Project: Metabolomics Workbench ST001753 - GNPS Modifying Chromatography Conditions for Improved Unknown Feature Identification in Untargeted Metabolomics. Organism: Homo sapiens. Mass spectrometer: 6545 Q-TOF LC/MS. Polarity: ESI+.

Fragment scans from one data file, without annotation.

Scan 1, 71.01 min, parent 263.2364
57.0683 73
67.0536 8
81.0714 81
81.1084 4
95.0865 100

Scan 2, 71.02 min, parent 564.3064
104.1052 63
104.1402 2
161.1343 41
161.1628 5
163.8315 6
508.2857 100
508.3709 3
564.3032 81

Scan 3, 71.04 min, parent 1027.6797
184.0742 33
508.3381 9
520.3424 9
611.4254 25
1027.6688 100

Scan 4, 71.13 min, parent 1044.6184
67.0538 2
104.1076 14
507.2451 2
508.2492 4
520.3357 3
544.3386 11
566.3203 100
567.3245 95
568.3264 5

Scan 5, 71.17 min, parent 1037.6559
124.9974 2
396.9996 1
476.3079 4
494.3299 13
494.4785 1
494.8196 3
495.9959 2
520.3198 2
521.3408 10
526.3090 3
544.3337 25
544.9734 4
545.0969 1
545.3370 4
546.3441 5
648.3911 3
936.9590 2
1037.6516 100

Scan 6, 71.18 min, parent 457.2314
81.0676 21
121.0664 51
133.0845 9
133.0982 2
188.0144 15
195.0039 38
257.1882 11
305.1892 3
337.2660 13
338.2691 4
357.1899 15
359.2518 22
359.8630 4
422.3253 11
439.2278 11
440.2289 39
440.3025 3
457.2253 100

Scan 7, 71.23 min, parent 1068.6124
104.1080 8
544.3338 16
566.3198 80
567.3229 100
568.3312 10

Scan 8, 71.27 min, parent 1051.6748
104.1066 7
184.0689 2
490.3247 2
508.3345 15
508.4251 2
526.3254 3
542.3154 2
544.3411 43
545.3398 15
546.3449 9
566.3261 8
567.3367 4
568.3187 2
611.4341 4
678.1904 5
996.4285 2
1013.4413 2
1051.6714 100

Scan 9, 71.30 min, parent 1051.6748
104.1071 17
184.0735 17
508.3355 28
520.3423 5
525.2784 6
526.2816 5
526.3260 4
542.3226 5
543.3254 10
544.3387 52
545.3416 7
546.3415 5
547.3535 4
558.3594 5
566.3235 7
568.3315 5
590.3115 5
1051.6711 100

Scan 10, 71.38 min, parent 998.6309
124.9979 2
184.0734 32
185.0771 6
458.2224 2
478.3302 4
496.3396 91
497.3413 100
498.3473 4
518.3181 6
520.3394 15
521.3433 14

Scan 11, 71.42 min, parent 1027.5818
104.1074 10
184.0708 9
361.2740 8
385.2696 5
484.2867 4
496.3377 12
497.3431 9
498.3507 3
501.2709 3
502.2923 42
503.2945 4
508.2824 7
508.3363 4
518.3200 10
519.3273 11
520.3324 3
526.2930 100
527.2924 5

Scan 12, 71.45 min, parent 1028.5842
184.0758 33
459.2497 8
491.3242 15
496.3360 100
497.3417 15
502.2920 46
503.2921 28
518.3226 59
519.3221 50
520.3266 15
526.2886 13
527.2971 61
530.3189 9
534.2941 23
544.3240 13
991.6725 25
992.5958 9
1013.6559 31
